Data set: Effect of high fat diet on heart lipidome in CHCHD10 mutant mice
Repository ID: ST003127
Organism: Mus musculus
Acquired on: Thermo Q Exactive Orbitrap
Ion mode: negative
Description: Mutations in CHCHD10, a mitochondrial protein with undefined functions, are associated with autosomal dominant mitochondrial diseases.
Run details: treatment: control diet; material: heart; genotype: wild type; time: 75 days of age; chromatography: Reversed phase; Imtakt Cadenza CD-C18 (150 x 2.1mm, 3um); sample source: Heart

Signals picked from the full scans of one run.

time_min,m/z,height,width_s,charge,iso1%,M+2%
19.53,898.5804,8.2e4,7,-,-,-
19.53,265.1474,7.7e4,8,-,-,-
19.53,1238.6466,7.3e4,7,-,-,-
19.55,746.5500,3.9e5,8,1,39,-
19.55,1581.1649,3.5e5,14,-,-,-
19.55,736.5703,3.5e5,8,1,52,-
19.55,813.5395,2.9e5,7,1,46,-
19.55,886.5188,1.2e5,6,-,-,-
19.55,1532.1089,1.2e5,5,1,59,-
19.55,880.5035,1.1e5,7,-,-,-
19.55,1270.6955,9.6e4,7,-,-,-
19.55,1518.0865,8.8e4,10,1,122,-
19.55,296.4368,8.7e4,8,-,-,-
19.55,1223.6892,8.1e4,6,-,-,-
19.55,296.6876,6.7e4,7,-,-,-
19.57,1502.0944,4.3e5,7,1,93,54
19.57,1526.0927,1.1e5,5,-,-,-
19.57,937.6276,7.0e4,8,-,-,-
19.57,1583.1673,6.9e4,7,-,-,-
19.59,844.5462,5.1e5,15,1,47,18
19.59,1528.1084,3.1e5,10,1,102,65
19.59,1512.1350,3.0e5,8,1,95,69
19.59,1452.0790,2.3e5,7,1,78,-
19.59,789.5581,2.2e5,10,-,-,-
19.59,986.1700,1.5e5,10,-,-,-
19.59,1479.0955,8.8e4,7,-,-,-
19.61,1381.8567,5.4e5,9,1,82,39
19.61,874.5776,4.7e5,9,1,53,-
19.61,1488.1376,4.5e5,8,1,84,48
19.61,870.6210,3.7e5,9,-,-,-
19.61,1580.1614,3.6e5,13,-,-,-
19.61,1463.1228,1.4e5,5,-,-,-
19.61,774.5983,9.5e4,14,-,-,-
19.61,918.5783,8.5e4,5,-,-,-
19.63,1554.1431,2.7e5,15,1,95,94
19.65,1594.1970,5.8e5,7,1,105,49
19.65,884.5745,1.9e5,10,1,36,-
19.65,987.1713,1.7e5,9,-,-,-
19.67,788.5486,2.8e5,6,-,-,-
19.67,831.9721,2.3e5,12,2,88,-
19.67,1379.9742,1.8e5,9,2,153,-
19.67,1037.5868,1.4e5,10,-,-,-
19.67,1562.1510,1.3e5,10,1,142,-
19.67,1579.1538,1.2e5,7,-,-,-
19.67,1366.4840,9.8e4,5,2,195,-
19.69,208.1542,5.2e5,10,-,-,-
19.69,962.5673,3.4e5,10,1,38,-
19.69,916.5705,3.3e5,14,1,67,-
19.69,1509.1724,2.2e5,9,1,113,-
19.69,208.4051,2.2e5,12,-,-,-
19.69,831.9928,2.0e5,8,-,-,-
19.69,973.6880,2.0e5,13,1,54,-
19.69,890.5619,1.5e5,10,-,-,-
19.69,834.2480,1.2e5,10,-,-,-
19.69,980.5347,1.1e5,13,-,-,-
19.69,1019.5386,1.0e5,9,-,-,-
19.71,1535.1859,2.0e5,6,1,89,-
19.71,208.2797,9.0e4,9,-,-,-
19.73,1355.8412,4.2e5,9,1,62,27
19.73,1562.2576,3.7e5,8,1,128,59
19.73,804.7096,1.8e5,7,-,-,-
19.73,730.5480,1.5e5,9,-,-,-
19.73,676.5289,1.3e5,7,1,23,-
19.73,988.6965,1.0e5,7,-,-,-
19.75,968.5824,2.4e5,30,1,52,-
19.75,804.5545,1.6e5,8,-,-,-
19.75,249.9781,1.6e5,172,-,-,-
19.75,200.9097,1.0e5,8,-,-,-
19.76,1582.1761,4.2e5,9,1,112,67
19.76,1482.9058,1.6e5,7,1,78,-
19.76,1527.1797,6.5e4,8,-,-,-
19.78,703.5490,5.4e5,9,1,19,-
19.78,1553.2003,3.4e5,9,1,86,33
19.78,923.6468,3.3e5,15,-,-,-
19.78,601.5156,2.5e5,8,1,36,-
19.78,866.6284,1.9e5,20,1,68,-
19.78,795.6355,1.8e5,13,-,-,-
19.78,939.6053,1.6e5,10,-,-,-
19.78,845.6319,1.3e5,14,-,-,-
19.78,1551.1804,1.1e5,8,-,-,-
19.78,772.5286,7.9e4,13,-,-,-
19.78,933.5901,7.7e4,8,-,-,-
19.78,652.5133,6.1e4,6,-,-,-
19.78,625.5148,5.1e4,7,-,-,-
19.80,873.6563,7.9e4,10,-,-,-
19.80,859.5370,7.2e4,7,-,-,-
19.80,1589.2754,6.1e4,6,-,-,-
19.82,754.5672,3.6e5,12,-,-,-
19.82,1514.1494,2.2e5,10,1,90,48
19.82,1485.1719,1.2e5,10,1,116,67
19.82,1590.1439,6.6e4,6,-,-,-
19.82,242.1759,6.4e4,7,-,-,-
19.84,769.6201,2.8e5,8,-,-,-
19.84,1579.2136,1.3e5,8,-,-,-
19.84,857.5640,1.1e5,13,-,-,-
19.84,856.5072,9.1e4,6,-,-,-
19.84,1546.1188,7.0e4,8,1,86,-
19.84,1524.1250,6.0e4,5,-,-,-
19.86,1214.7597,2.5e5,14,1,27,-
19.86,1261.7642,1.7e5,15,-,-,-
19.86,886.5583,1.5e5,13,1,60,-
19.86,878.5340,8.2e4,9,-,-,-
19.88,764.5592,5.7e5,13,1,44,-
19.88,1237.7594,4.5e5,36,1,59,-
19.88,866.5912,4.3e5,13,1,49,-
19.88,613.5156,3.0e5,14,1,45,-
19.88,836.5432,2.9e5,12,1,46,-
19.88,819.6158,2.5e5,9,-,-,-
19.88,924.6515,2.3e5,12,-,-,-
19.88,1263.0710,1.8e5,5,1,68,-
19.88,879.5470,1.6e5,12,1,42,-
19.88,1511.1881,1.5e5,8,1,78,-
19.88,869.6107,1.4e5,12,-,-,-
19.88,681.5214,1.3e5,12,-,-,-
19.88,1522.1196,1.2e5,9,-,-,-
19.88,862.5189,1.2e5,6,-,-,-
19.88,861.7138,1.1e5,12,1,62,-
19.88,586.4961,1.1e5,9,1,26,-
19.88,847.6961,1.1e5,9,1,57,-
19.88,1331.0963,9.9e4,6,1,103,-
19.88,847.5696,9.3e4,13,-,-,-
19.88,856.5483,9.0e4,9,-,-,-
19.88,852.5254,7.3e4,10,-,-,-
19.88,891.5695,6.9e4,6,-,-,-
19.88,1542.1764,6.6e4,7,-,-,-
19.88,667.5643,5.2e4,9,-,-,-
19.90,695.5038,5.6e5,12,1,49,16
19.90,926.6102,4.8e5,14,1,55,20
19.90,875.6140,3.4e5,17,1,53,14
19.90,535.5202,3.2e5,9,1,35,-
19.90,625.5528,2.2e5,10,1,51,-
19.90,811.5252,2.0e5,12,1,40,-
19.90,722.6054,1.9e5,9,1,36,-
19.90,1233.7323,1.9e5,16,-,-,-
19.90,842.6292,1.5e5,10,1,68,-
19.90,798.6005,1.1e5,10,1,57,-
19.90,965.6194,1.0e5,12,1,56,-
19.90,1173.7344,1.0e5,10,1,89,-
19.90,930.5458,8.8e4,12,-,-,-
19.90,675.5357,7.0e4,9,-,-,-
19.90,853.5321,6.7e4,10,-,-,-
19.90,581.9047,6.6e4,7,-,-,-
19.90,889.6058,6.2e4,12,-,-,-
19.90,1454.0966,5.9e4,6,1,96,-
19.90,1065.9943,5.9e4,42,-,-,-
19.90,959.6031,5.4e4,6,-,-,-
19.92,581.8867,8.1e4,7,-,-,-
19.92,631.5237,6.3e4,7,-,-,-
19.92,913.6089,6.3e4,8,-,-,-
19.92,699.5094,4.8e4,8,-,-,-
19.94,848.5943,1.5e5,14,-,-,-
19.94,858.5323,1.3e5,17,1,64,-
19.94,1262.7694,1.2e5,16,-,-,-
19.94,994.5974,1.2e5,8,-,-,-
19.94,645.5418,8.4e4,13,1,57,-
19.94,943.5999,6.9e4,8,-,-,-
19.94,890.6290,6.2e4,8,-,-,-
19.96,896.6389,2.4e5,9,-,-,-
19.96,722.5502,2.4e5,9,1,36,-
19.96,628.5529,1.7e5,9,1,41,-
19.96,888.6042,1.0e5,20,-,-,-
19.96,870.5645,8.8e4,10,-,-,-
19.96,877.5311,7.7e4,17,-,-,-
19.96,1348.8110,6.5e4,6,-,-,-
19.96,946.5819,5.9e4,6,-,-,-
19.98,1331.8182,9.6e4,10,1,65,-
19.98,851.5180,6.5e4,25,-,-,-
19.98,1282.8349,5.6e4,9,-,-,-
19.98,885.5504,5.6e4,37,-,-,-
20.00,874.5583,1.3e5,8,1,51,-
20.02,861.5397,4.8e5,11,-,-,-
20.02,825.6053,4.3e5,9,1,66,20
20.02,912.5357,3.2e5,8,1,45,15
20.02,1565.1714,1.1e5,9,-,-,-
20.02,789.5477,8.4e4,28,-,-,-
20.02,980.5247,6.7e4,8,-,-,-
20.02,850.5601,6.3e4,50,-,-,-
20.02,891.5465,5.8e4,6,1,75,-
20.02,1561.2051,5.4e4,6,-,-,-
20.03,839.5586,3.1e5,12,1,41,-
20.03,1554.1270,1.5e5,7,1,79,-
20.03,929.5283,9.2e4,9,-,-,-
20.03,906.5153,8.0e4,7,1,56,-
20.03,963.6437,6.5e4,6,-,-,-
20.03,1199.7958,5.9e4,7,1,89,-
20.03,1570.1175,5.5e4,7,1,77,82
20.03,902.5085,5.4e4,8,-,-,-
20.05,639.5320,4.9e5,9,1,43,-
20.05,786.5269,2.3e5,11,1,48,-
20.05,918.6600,1.7e5,9,1,54,-
20.05,906.6331,1.6e5,8,1,45,-
20.05,715.5765,1.3e5,9,1,47,-
20.05,843.5371,1.0e5,21,-,-,-
20.05,1034.7381,6.1e4,8,-,-,-
20.05,1217.7835,5.0e4,7,-,-,-
20.07,838.5604,2.6e5,26,-,-,-
20.07,782.5702,1.7e5,11,1,53,-
20.07,788.5474,1.7e5,28,-,-,-
20.07,1532.1614,1.2e5,11,1,97,41
20.07,612.5135,1.0e5,9,-,-,-
20.07,601.5154,8.5e4,6,1,38,-
20.07,824.6188,8.2e4,9,-,-,-
20.07,1496.1068,6.8e4,8,1,110,-
20.07,888.5722,6.7e4,12,-,-,-
20.07,1529.2022,6.3e4,7,1,77,-
20.07,1247.3099,5.8e4,6,1,79,90
20.07,663.6296,5.2e4,7,-,-,-
20.07,1464.1026,5.0e4,7,-,-,-
20.07,767.6057,4.7e4,6,-,-,-
20.09,1522.1213,2.7e5,8,1,100,57
20.09,828.5185,2.0e5,9,-,-,-
20.09,802.5160,1.8e5,11,1,78,50
20.09,1135.7191,1.3e5,14,1,67,23
20.09,810.5290,1.0e5,35,-,-,-
20.09,1544.1036,9.4e4,9,1,94,72
20.09,1538.1143,7.8e4,11,1,76,-
20.09,896.5054,6.8e4,14,-,-,-
20.09,1520.1048,6.6e4,13,1,82,-
20.09,934.6560,6.1e4,13,1,67,-
20.09,1548.1349,5.1e4,7,-,-,-
20.09,1504.1893,4.7e4,5,-,-,-
20.11,880.5299,3.8e5,11,1,50,14
20.11,1490.1166,3.2e5,8,1,83,44
20.11,1512.0995,1.3e5,8,1,93,49
20.11,897.5195,1.2e5,12,1,57,-
20.11,1540.1281,9.9e4,7,1,74,-
20.11,942.5027,7.7e4,9,1,60,-
20.11,1498.1173,7.5e4,11,1,80,-
20.11,931.4916,7.0e4,8,-,-,-
20.11,931.6388,6.9e4,7,1,71,-
20.11,1516.1324,6.7e4,7,-,-,-
20.11,870.4996,5.2e4,9,-,-,-
20.11,889.4838,5.2e4,7,-,-,-
20.13,908.6389,3.8e5,12,1,65,-
20.13,807.5487,3.0e5,9,1,58,17
20.13,868.6445,2.0e5,11,-,-,-
20.13,874.5103,1.1e5,9,1,78,41
20.13,892.4850,4.9e4,8,-,-,-
20.15,862.5596,2.5e5,12,-,-,-
20.15,820.5477,1.8e5,11,1,49,-
20.15,1178.7805,1.3e5,9,1,81,36
20.15,948.5188,8.6e4,13,1,75,-
20.15,1183.7179,8.6e4,22,1,75,-
20.15,688.5291,6.1e4,12,-,-,-
20.15,1008.7230,5.9e4,8,1,89,-
20.15,930.5464,5.1e4,11,1,56,-
20.17,714.5455,2.3e5,12,1,43,12
20.17,976.6955,1.9e5,8,1,49,-
20.17,892.6441,1.8e5,11,1,61,-
20.17,760.5660,1.5e5,11,1,49,-
20.17,943.6717,8.7e4,9,1,76,-
20.17,831.5421,7.6e4,11,1,83,-
20.17,791.5791,6.8e4,16,-,-,-
20.17,857.5639,6.1e4,11,-,-,-
20.17,741.5948,5.3e4,8,-,-,-
20.17,892.6807,5.1e4,8,-,-,-
20.19,890.6408,1.0e5,11,1,58,-
20.19,906.5466,4.8e4,12,-,-,-
20.21,807.5960,1.4e5,9,-,-,-
20.21,873.6339,1.1e5,11,1,31,-
20.21,235.9260,7.7e4,101,-,-,-
20.21,822.6359,6.4e4,9,-,-,-
20.21,607.5427,4.8e4,23,-,-,-
20.23,1586.9520,2.8e5,9,1,84,45
20.23,914.6113,2.6e5,11,1,57,19
20.23,820.6140,2.0e5,9,1,52,-
20.23,952.6276,1.1e5,8,-,-,-
20.23,982.6005,7.8e4,7,-,-,-
20.25,698.5500,2.8e5,9,1,44,14
20.25,1152.7633,1.9e5,9,1,66,27
20.25,863.6136,1.7e5,11,1,62,21
20.25,1369.8583,1.4e5,9,1,75,40
20.25,836.5930,7.5e4,12,1,79,53
20.27,790.6002,4.4e5,9,1,44,22
20.27,849.6697,3.9e5,11,1,61,15
20.27,910.6549,3.3e5,12,-,-,-
20.27,857.6756,3.2e5,9,1,51,13
20.27,816.6139,2.5e5,11,-,-,-
20.27,650.9502,8.1e4,73,-,-,-
20.27,838.6322,7.3e4,13,1,76,-
20.27,1345.7067,4.7e4,14,1,71,-
20.29,902.6244,1.7e5,8,1,59,-
20.29,855.5484,8.6e4,25,-,-,-
20.29,1272.7209,7.2e4,20,1,65,-
20.29,1193.7409,6.9e4,9,1,74,-
20.29,600.8969,6.8e4,19,-,-,-
20.29,964.5680,5.9e4,7,1,65,49
20.29,1021.6108,5.5e4,11,-,-,-
20.29,970.6071,5.2e4,14,1,79,-
20.29,943.5900,4.8e4,6,-,-,-
20.31,807.6172,3.0e5,8,1,53,36
20.31,634.8815,2.9e5,21,1,45,30
20.31,868.6081,2.5e5,11,1,60,-
20.31,1277.7202,2.1e5,18,1,68,32
20.31,953.6207,2.1e5,11,1,54,16
20.31,896.5794,2.0e5,9,1,57,28
20.31,1236.7516,1.8e5,26,-,-,-
20.31,979.6952,1.5e5,5,2,94,-
20.31,593.3722,1.2e5,7,2,60,-
20.31,1225.7054,1.1e5,19,1,67,43
20.31,852.6559,1.0e5,12,1,53,-
20.31,875.6087,9.7e4,8,-,-,-
20.31,869.6807,8.1e4,9,1,54,-
20.31,1294.7065,7.9e4,21,1,85,-
20.31,873.6746,7.6e4,9,1,84,-
20.31,736.5664,7.4e4,9,1,53,-
20.31,913.5695,6.6e4,9,-,-,-
20.31,933.0377,6.4e4,5,2,169,-
20.31,1271.7018,5.0e4,18,-,-,-
20.31,1259.7477,4.8e4,7,1,50,-
20.33,231.9315,3.8e5,33,-,-,-
20.33,757.6185,2.1e5,11,1,59,-
20.33,755.5794,1.3e5,12,1,24,-
20.33,632.8859,1.2e5,14,-,-,-
20.33,746.5138,7.5e4,28,-,-,-
20.33,1240.6616,5.7e4,18,1,78,-
20.35,808.5866,2.0e5,11,-,-,-
20.35,602.8915,1.6e5,28,1,44,34
20.35,1575.2276,1.4e5,7,1,93,82
20.35,633.8851,1.3e5,26,-,-,-
20.35,265.1479,1.2e5,16,-,-,-
20.35,601.8953,7.8e4,26,-,-,-
20.35,624.5320,7.2e4,11,-,-,-
20.37,1216.7761,1.6e5,20,-,-,-
20.37,894.6608,1.0e5,14,1,70,-
20.37,960.6693,9.7e4,11,1,74,-
20.37,826.6423,9.5e4,9,1,53,-
20.37,1479.9544,6.3e4,9,1,74,-
20.37,954.5256,5.7e4,12,-,-,-
20.37,947.5065,5.7e4,8,-,-,-
20.37,269.0434,4.8e4,15,-,-,-
20.39,1582.1577,2.1e5,7,1,93,58
20.39,932.5350,1.4e5,12,-,-,-
20.39,886.5397,1.3e5,8,-,-,-
20.39,200.6467,6.7e4,8,-,-,-
20.39,1551.2208,6.2e4,9,1,153,-
20.39,989.6590,5.5e4,11,-,-,-
20.41,865.5723,3.0e5,18,1,43,-
20.41,862.5367,1.6e5,11,-,-,-
20.41,908.5312,7.6e4,9,1,56,-
20.41,900.5515,7.5e4,9,1,52,-
20.41,989.5076,5.8e4,13,1,69,-
20.43,863.5543,4.1e5,13,1,43,-
20.43,911.6510,3.7e5,25,1,49,20
20.43,938.5508,3.7e5,13,1,55,-
20.43,841.5718,1.9e5,12,-,-,-
20.43,740.5607,1.7e5,11,1,43,14
20.43,872.6422,1.1e5,16,-,-,-
20.43,931.5417,1.1e5,13,-,-,-
20.43,783.6357,8.2e4,9,-,-,-
20.43,1558.1553,7.6e4,7,1,112,-
20.43,928.5239,7.0e4,13,-,-,-
20.43,1000.5233,5.6e4,14,-,-,-
20.43,930.5255,5.3e4,12,-,-,-
20.43,1023.5272,5.2e4,11,-,-,-
20.43,983.5440,5.2e4,12,-,-,-
20.43,862.6561,5.1e4,11,-,-,-
20.43,965.5091,5.0e4,9,1,71,-
20.45,914.5505,2.5e5,12,1,56,-
20.45,955.5415,1.2e5,14,1,54,-
20.45,1006.5379,1.1e5,12,1,61,-
20.45,860.6000,9.5e4,11,1,59,-
20.45,976.5224,5.1e4,9,-,-,-
20.45,904.5239,4.9e4,14,-,-,-
20.47,868.6448,2.3e5,8,1,54,-
20.47,819.6307,1.6e5,7,-,-,-
20.47,979.6359,9.2e4,14,-,-,-
20.47,1368.1163,9.1e4,7,1,114,59
20.47,1344.1199,8.4e4,6,1,94,53
20.47,972.5306,6.0e4,8,1,55,-
20.47,820.5480,5.0e4,11,-,-,-
20.48,1239.7786,1.8e5,21,1,51,30
20.48,934.6554,1.4e5,9,1,68,-
20.48,751.6211,1.1e5,9,1,47,-
20.48,982.5375,9.9e4,11,-,-,-
20.48,876.7146,8.4e4,7,1,54,-
20.48,890.7278,7.7e4,9,1,63,-
20.48,699.4298,6.9e4,8,1,46,37
20.48,858.7196,5.9e4,8,-,-,-
20.48,1263.7786,5.2e4,18,1,83,-
20.50,564.5349,5.4e5,9,1,38,7
20.50,724.5194,2.6e5,11,1,59,-
20.50,709.4584,1.3e5,8,1,40,-
20.52,689.4015,1.5e5,7,1,55,65
20.52,725.3788,8.1e4,9,-,-,-
20.52,727.3750,6.1e4,6,-,-,-
20.54,585.5141,6.3e4,7,-,-,-
20.54,1033.7161,5.9e4,6,-,-,-
20.54,780.3534,5.7e4,5,-,-,-
20.56,1016.7261,3.4e5,9,1,55,21
20.56,595.5427,2.5e5,11,1,38,-
20.56,712.5661,1.5e5,11,1,52,-
20.56,659.5578,5.9e4,11,-,-,-
20.56,784.5859,5.6e4,22,1,75,-
20.56,1084.7129,5.6e4,7,1,58,-
20.56,778.3567,5.3e4,7,-,-,-
20.58,679.5635,3.0e5,13,1,37,-
20.58,848.5791,2.8e5,11,-,-,-
20.58,889.5705,1.6e5,11,1,53,-
20.58,790.5762,9.8e4,9,1,38,-
